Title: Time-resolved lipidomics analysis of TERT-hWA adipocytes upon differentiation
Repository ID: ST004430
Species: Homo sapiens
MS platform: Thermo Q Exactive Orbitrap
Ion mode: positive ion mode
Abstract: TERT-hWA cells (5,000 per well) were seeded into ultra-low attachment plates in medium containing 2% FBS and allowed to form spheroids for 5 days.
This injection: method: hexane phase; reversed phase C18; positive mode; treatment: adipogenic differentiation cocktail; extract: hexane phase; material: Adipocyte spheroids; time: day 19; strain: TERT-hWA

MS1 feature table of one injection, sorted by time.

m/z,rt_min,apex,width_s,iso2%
630.8057,7.29,3.5e4,243,-
284.2221,7.29,3.1e4,24,-
360.8510,7.29,3.1e4,51,-
694.4598,7.33,2.0e5,11,-
859.6063,7.33,2.0e5,40,19
931.6434,7.33,1.9e5,19,34
666.4289,7.33,1.9e5,11,-
910.7136,7.33,8.1e4,19,-
672.7782,7.33,5.1e4,316,-
550.4738,7.33,4.7e4,38,-
603.4242,7.33,4.5e4,32,-
269.1748,7.33,4.2e4,38,-
307.8570,7.33,3.8e4,356,-
332.2067,7.33,3.6e4,288,-
274.1649,7.33,3.3e4,167,-
580.4580,7.33,3.1e4,19,-
257.0997,7.33,3.1e4,46,-
362.8532,7.33,2.6e4,38,-
469.2948,7.38,1.0e5,38,-
289.1800,7.38,9.7e4,27,-
469.3020,7.38,9.0e4,40,-
376.3788,7.38,7.0e4,40,-
422.3851,7.38,3.6e4,186,-
615.4879,7.38,3.5e4,197,-
278.2692,7.38,2.9e4,16,-
629.3705,7.38,2.6e4,24,-
537.3173,7.42,6.0e4,35,-
349.2375,7.42,5.8e4,30,-
393.2875,7.42,4.2e4,84,-
352.2335,7.42,3.6e4,202,-
358.3321,7.42,3.3e4,111,-
371.8852,7.42,2.9e4,59,-
365.3454,7.42,2.5e4,19,-
616.4370,7.46,1.3e5,11,-
303.2897,7.46,3.2e4,197,-
482.8556,7.46,2.9e4,19,-
281.1649,7.46,2.5e4,16,-
459.3476,7.51,4.3e4,27,-
572.8485,7.51,3.8e4,183,-
563.3694,7.51,3.0e4,27,-
472.4370,7.56,2.1e5,24,-
444.4054,7.56,1.5e5,30,-
427.3790,7.56,1.2e5,27,-
359.8591,7.56,4.2e4,383,-
400.8279,7.60,7.8e4,842,-
286.2017,7.60,3.2e4,189,-
280.2485,7.60,2.9e4,57,-
381.3411,7.60,2.6e4,24,-
649.4022,7.64,2.6e5,11,-
307.1905,7.64,2.1e5,14,-
694.4599,7.64,1.3e5,11,-
893.6850,7.64,4.5e4,30,-
608.4161,7.64,4.2e4,35,-
259.2057,7.64,3.8e4,194,-
508.8574,7.64,3.0e4,114,-
368.2648,7.64,2.7e4,86,-
319.2846,7.64,2.7e4,32,-
350.8224,7.69,3.3e4,73,-
563.4869,7.69,3.0e4,19,-
282.1913,7.69,2.5e4,16,-
470.4210,7.73,3.0e5,48,-
724.5072,7.73,4.2e4,16,-
943.7009,7.78,4.1e4,19,-
287.1547,7.78,3.3e4,159,-
294.2643,7.78,2.9e4,175,-
285.2427,7.78,2.8e4,38,-
886.7698,7.78,2.5e4,11,-
562.4839,7.82,6.4e4,32,-
463.3194,7.82,5.9e4,51,-
358.2508,7.87,2.4e5,481,-
448.4365,7.87,5.5e4,27,-
873.6224,7.87,3.4e4,22,-
702.5371,7.87,2.7e4,27,-
432.3002,7.91,6.8e4,11,-
552.7896,7.91,2.5e4,40,-
365.3461,7.91,2.2e4,13,-
430.8412,7.96,2.6e4,76,-
565.8188,7.96,2.4e4,19,-
492.3856,8.00,1.6e5,11,-
648.1945,8.00,5.8e4,24,-
408.3111,8.00,3.7e4,192,-
557.4458,8.00,3.1e4,24,-
330.2642,8.00,2.8e4,87,-
878.2838,8.05,2.0e5,11,-
879.2848,8.05,1.8e5,11,45
592.5521,8.05,5.4e4,13,-
284.2224,8.05,3.1e4,95,-
280.0971,8.05,2.9e4,146,-
265.1802,8.05,2.7e4,27,-
362.2168,8.05,2.4e4,27,-
516.4269,8.09,2.9e5,22,-
722.4918,8.09,2.5e5,11,-
521.3823,8.09,2.0e5,24,-
544.4582,8.09,1.9e5,22,-
677.4338,8.09,1.1e5,11,-
537.3565,8.09,7.0e4,22,-
304.2124,8.09,2.9e4,149,-
460.7837,8.09,2.5e4,24,-
393.3395,8.14,1.3e5,24,-
594.4528,8.14,1.1e5,8,-
316.2486,8.14,3.0e4,157,-
462.1474,8.18,2.5e5,13,20
490.3933,8.18,2.3e5,16,-
467.3174,8.18,2.1e5,16,-
746.1502,8.18,7.7e4,21,56
371.1015,8.18,6.2e4,16,-
445.3352,8.18,5.9e4,19,-
483.2915,8.18,4.2e4,16,-
475.3792,8.23,2.1e5,32,-
497.3611,8.23,2.0e5,35,-
445.1208,8.23,3.4e4,11,-
497.2588,8.23,3.1e4,157,-
288.2537,8.23,2.7e4,52,-
305.2528,8.23,2.6e4,46,-
430.3900,8.23,2.5e4,13,-
654.2479,8.27,2.0e5,16,35
513.3367,8.27,5.9e4,27,-
538.1458,8.32,2.8e4,46,-
340.3580,8.32,2.7e4,52,-
432.2816,8.32,2.5e4,38,-
319.2247,8.36,2.3e4,16,-
576.4668,8.41,2.7e5,13,-
569.3644,8.41,1.2e5,16,-
724.5078,8.41,1.1e5,19,-
564.4302,8.41,8.9e4,19,-
504.8604,8.41,5.7e4,329,-
585.3577,8.41,5.3e4,13,-
696.4762,8.41,4.2e4,16,-
360.8513,8.41,2.4e4,57,-
569.3857,8.45,1.5e5,19,-
592.4615,8.45,5.9e4,13,-
679.4500,8.45,5.7e4,16,-
777.8136,8.45,2.7e4,46,-
548.5259,8.50,6.9e4,19,-
373.0699,8.50,2.9e4,138,-
406.7856,8.50,2.5e4,30,-
269.0746,8.54,5.1e4,407,-
434.7813,8.54,2.3e4,41,-
394.4050,8.59,1.1e5,11,-
328.2485,8.59,2.5e4,35,-
267.2321,8.59,2.4e4,22,-
608.4688,8.63,1.6e5,14,-
404.4105,8.63,4.3e4,24,-
1194.8209,8.68,2.3e5,11,40
506.4007,8.68,9.8e4,11,-
742.7629,8.68,3.3e4,146,-
430.3899,8.68,2.2e4,19,-
265.1804,8.72,2.4e4,25,-
507.8599,8.72,2.3e4,25,-
310.2013,8.72,2.1e4,14,-
481.4739,8.77,5.7e4,22,-
511.3772,8.77,4.8e4,38,-
256.8509,8.77,2.8e4,41,-
353.9015,8.77,2.2e4,19,-
268.1994,8.77,2.2e4,25,-
422.3424,8.81,2.4e5,11,-
383.3317,8.81,6.6e4,16,-
489.3952,8.81,4.8e4,38,-
526.5324,8.81,2.5e4,14,-
808.7541,8.81,2.2e4,16,-
431.2383,8.81,2.2e4,35,-
906.8275,8.86,2.5e4,14,-
255.0591,8.91,2.3e5,189,-
499.2899,8.91,4.9e4,16,-
320.2437,8.91,2.2e4,19,-
271.0331,8.95,8.8e4,170,-
348.3476,8.95,2.9e4,149,-
268.1547,9.00,2.5e4,25,-
544.8944,9.00,2.1e4,16,-
313.2359,9.04,2.4e4,46,-
952.3029,9.09,1.3e5,11,-
691.4861,9.09,3.2e4,11,-
375.0670,9.09,3.1e4,162,-
362.2169,9.09,2.5e4,25,-
295.1519,9.09,2.1e4,14,-
398.8898,9.09,2.0e4,46,-
652.4502,9.13,2.7e5,14,-
607.3924,9.13,1.3e5,11,-
624.4187,9.13,1.3e5,11,-
629.3733,9.13,1.1e5,14,-
708.5131,9.13,3.2e4,11,-
356.3529,9.13,2.3e4,19,-
504.4997,9.18,7.5e4,19,-
294.2281,9.18,2.0e4,25,-
586.4413,9.22,1.3e5,11,-
631.4973,9.22,1.2e5,11,-
533.4185,9.22,9.7e4,16,-
429.2615,9.22,4.2e4,175,-
302.2330,9.22,2.9e4,165,-
575.4083,9.27,1.5e5,11,-
820.1688,9.27,8.3e4,19,49
528.4634,9.27,4.0e4,11,-
307.8571,9.27,2.9e4,100,-
544.4581,9.31,2.0e5,19,-
549.4136,9.31,1.5e5,19,-
588.4057,9.31,1.2e5,11,-
609.3348,9.31,1.1e5,8,-
593.3611,9.31,1.0e5,11,-
572.4890,9.31,9.8e4,16,-
565.3876,9.31,6.1e4,14,-
525.3926,9.31,5.0e4,40,-
503.4105,9.31,4.7e4,32,-
713.4573,9.31,4.5e4,43,-
283.2260,9.31,3.4e4,124,-
265.1803,9.31,3.3e4,81,-
484.8018,9.31,2.6e4,62,-
592.4580,9.36,2.2e5,11,-
710.4916,9.36,1.8e5,11,-
715.4468,9.36,1.5e5,11,-
585.3559,9.36,1.1e5,11,-
468.8155,9.36,6.4e4,541,-
886.7693,9.36,3.7e4,148,-
352.1032,9.36,3.1e4,151,-
253.1422,9.36,2.7e4,135,-
283.9734,9.36,2.5e4,49,-
728.2665,9.41,1.4e5,11,52
548.4684,9.41,4.2e4,46,-
399.1786,9.41,3.8e4,162,-
421.8893,9.41,3.1e4,159,-
286.2744,9.41,3.1e4,202,-
288.9557,9.41,2.9e4,95,-
371.1015,9.41,2.9e4,22,-
640.5882,9.45,4.3e4,21,-
348.9905,9.45,4.2e4,159,-
260.1496,9.45,2.2e4,16,-
381.3415,9.49,2.9e4,114,-
278.2694,9.49,2.6e4,130,-
324.2019,9.54,2.6e4,19,-
351.0997,9.58,1.3e5,291,-
260.1941,9.58,3.0e4,132,-
335.1749,9.58,2.6e4,57,-
271.1156,9.71,4.0e4,189,-
330.2642,9.71,3.1e4,62,-
358.3320,9.71,2.7e4,62,-
480.1588,9.71,2.5e4,57,-
517.4263,9.76,1.8e5,38,-
431.2380,9.76,2.6e4,38,-
319.2847,9.76,2.6e4,27,-
539.4082,9.80,2.1e5,38,-
317.1154,9.80,9.7e4,189,-
555.3820,9.80,6.5e4,35,-
385.3471,9.80,5.3e4,13,-
684.8039,9.80,5.1e4,318,-
463.1314,9.80,2.3e4,32,-
288.2537,9.80,2.3e4,43,-
432.2812,9.80,2.2e4,21,-
380.2801,9.85,3.8e4,170,-
352.2485,9.85,3.7e4,173,-
544.8939,9.85,2.7e4,43,-
385.1543,9.85,2.7e4,46,-
562.4840,9.89,1.7e5,38,-
460.4732,9.89,6.3e4,22,-
311.1470,9.89,3.1e4,151,-
601.4441,9.94,6.8e4,19,-
596.4895,9.94,6.5e4,19,-
709.8259,9.94,4.1e4,251,-
580.4945,9.94,3.9e4,11,-
762.8210,9.94,3.4e4,116,-
521.3826,9.94,2.7e4,24,-
304.1758,9.94,2.2e4,35,-
514.3088,9.99,2.3e5,14,-
692.4814,9.99,1.4e5,14,-
647.4235,9.99,8.2e4,22,-
664.4501,9.99,6.6e4,11,-
624.5212,9.99,3.0e4,11,-
280.2486,9.99,2.7e4,70,-
265.1426,9.99,2.4e4,24,-
336.2385,9.99,2.2e4,27,-
542.5151,10.03,3.4e4,40,-
281.1652,10.03,2.9e4,111,-
284.2224,10.03,2.7e4,38,-
307.8571,10.03,2.7e4,24,-
365.3460,10.03,2.6e4,19,-
267.1580,10.08,4.0e4,310,-
284.9937,10.08,2.9e4,40,-
269.1364,10.12,3.7e4,183,-
808.7534,10.12,2.8e4,38,-
299.1469,10.16,4.1e4,183,-
322.2955,10.16,2.9e4,21,-
688.5215,10.16,2.6e4,24,-
554.5629,10.21,2.3e5,16,-
531.4868,10.21,2.3e5,16,-
616.4371,10.21,1.0e5,11,-
569.3986,10.21,8.7e4,35,-
519.4395,10.21,5.5e4,43,-
281.1734,10.21,5.5e4,310,-
441.7885,10.21,4.6e4,261,-
370.1294,10.21,3.9e4,251,-
482.2883,10.21,3.4e4,194,-
313.2357,10.21,3.0e4,62,-
571.3790,10.26,1.6e5,11,-
332.9158,10.26,3.8e4,261,-
434.7810,10.26,2.6e4,38,-
658.5199,10.30,2.2e5,11,-
425.2154,10.30,5.5e4,351,-
740.7661,10.30,3.5e4,167,-
276.2174,10.30,3.3e4,183,-
719.8547,10.30,3.3e4,75,-
553.1986,10.30,2.9e4,11,-
576.4996,10.34,2.8e5,35,-
630.4890,10.34,1.1e5,11,-
736.6094,10.34,6.7e4,16,-
894.1875,10.34,6.3e4,19,83
562.5410,10.34,4.3e4,19,-
414.3131,10.34,4.2e4,197,-
428.1994,10.34,4.1e4,356,-
514.4840,10.34,4.0e4,38,-
257.0999,10.34,3.2e4,167,-
400.2334,10.34,3.1e4,35,-
285.1313,10.34,3.0e4,114,-
337.2352,10.34,2.8e4,154,-
497.3976,10.39,1.5e5,13,-
490.4265,10.39,1.2e5,16,-
492.4424,10.39,1.2e5,13,-
518.4578,10.39,7.3e4,16,-
270.9780,10.39,3.4e4,178,-
283.1512,10.39,3.3e4,138,-
366.2644,10.39,2.9e4,48,-
862.2521,10.43,2.3e5,11,70
383.2046,10.43,2.2e5,291,-
632.5264,10.43,6.8e4,11,-
391.1078,10.43,4.1e4,164,-
335.2213,10.43,3.5e4,186,-
349.0606,10.43,3.1e4,138,-
267.1207,10.43,3.1e4,162,-
385.2354,10.43,3.1e4,151,-
302.1448,10.48,1.2e5,205,-
533.4542,10.48,8.2e4,27,-
573.8506,10.48,6.6e4,288,-
560.4231,10.48,4.7e4,62,-
288.9556,10.48,3.7e4,59,-
548.5049,10.48,3.1e4,43,-
577.4240,10.52,1.6e5,11,-
311.2572,10.52,1.4e5,13,-
547.4721,10.52,8.8e4,19,-
363.9301,10.52,4.8e4,294,-
476.9063,10.52,3.2e4,183,-
780.6353,10.57,6.0e4,19,-
562.8185,10.57,5.1e4,363,-
796.5630,10.61,2.3e5,16,-
563.4669,10.61,1.3e5,11,-
285.2425,10.61,5.0e4,32,-
332.8401,10.61,5.0e4,568,-
572.4878,10.61,4.9e4,21,-
674.7753,10.61,4.6e4,369,-
274.1714,10.61,4.5e4,110,-
497.8313,10.61,4.1e4,81,-
819.5306,10.66,2.9e5,19,-
745.4913,10.66,2.6e5,16,-
607.3910,10.66,2.6e5,19,-
495.2208,10.66,2.5e5,13,-
821.4104,10.66,2.1e5,13,-
784.5255,10.66,1.8e5,13,-
743.3915,10.66,1.7e5,13,-
777.5686,10.66,1.7e5,16,-
608.3736,10.66,1.3e5,13,-
889.3963,10.66,1.2e5,13,-
706.4947,10.66,9.8e4,11,-
974.8092,10.66,9.7e4,19,-
648.4280,10.66,9.3e4,11,-
304.2999,10.66,6.7e4,29,-
835.5233,10.66,5.9e4,16,-
389.3456,10.66,5.4e4,56,-
443.3345,10.66,4.7e4,81,-
511.4726,10.66,4.7e4,40,-
271.1526,10.66,4.2e4,83,-
368.2647,10.66,3.2e4,64,-
721.5080,10.70,1.6e5,19,-
368.8831,10.70,1.4e5,493,-
796.5265,10.70,1.2e5,16,-
685.4844,10.70,9.7e4,16,-
963.5870,10.70,8.5e4,19,-
528.4986,10.70,7.5e4,40,-
272.9444,10.70,7.4e4,29,-
606.7876,10.70,5.5e4,501,-
283.1751,10.70,4.6e4,24,-
393.2876,10.70,4.4e4,67,-
258.1704,10.70,3.7e4,323,-
348.8251,10.70,3.6e4,46,-
1075.7128,10.74,2.1e5,19,33
580.4941,10.74,7.7e4,21,-
368.8717,10.74,5.2e4,504,-
271.2270,10.74,4.9e4,374,-
545.4579,10.74,4.7e4,46,-
377.3265,10.74,3.9e4,94,-
287.1541,10.74,3.5e4,35,-
608.5260,10.79,1.2e5,40,-
670.1506,10.79,7.8e4,16,-
626.2164,10.79,3.9e4,56,-
514.8762,10.83,5.0e4,183,-
582.8628,10.88,4.0e4,16,-
283.1902,10.88,3.2e4,30,-
629.4556,10.92,1.2e5,14,-
373.1395,10.92,3.6e4,72,-
421.8890,10.92,3.2e4,56,-
334.2226,10.92,3.1e4,48,-
613.4815,10.97,8.1e4,27,-
381.3408,10.97,2.8e4,19,-
392.3738,11.01,3.6e4,48,-
313.2358,11.01,2.9e4,35,-
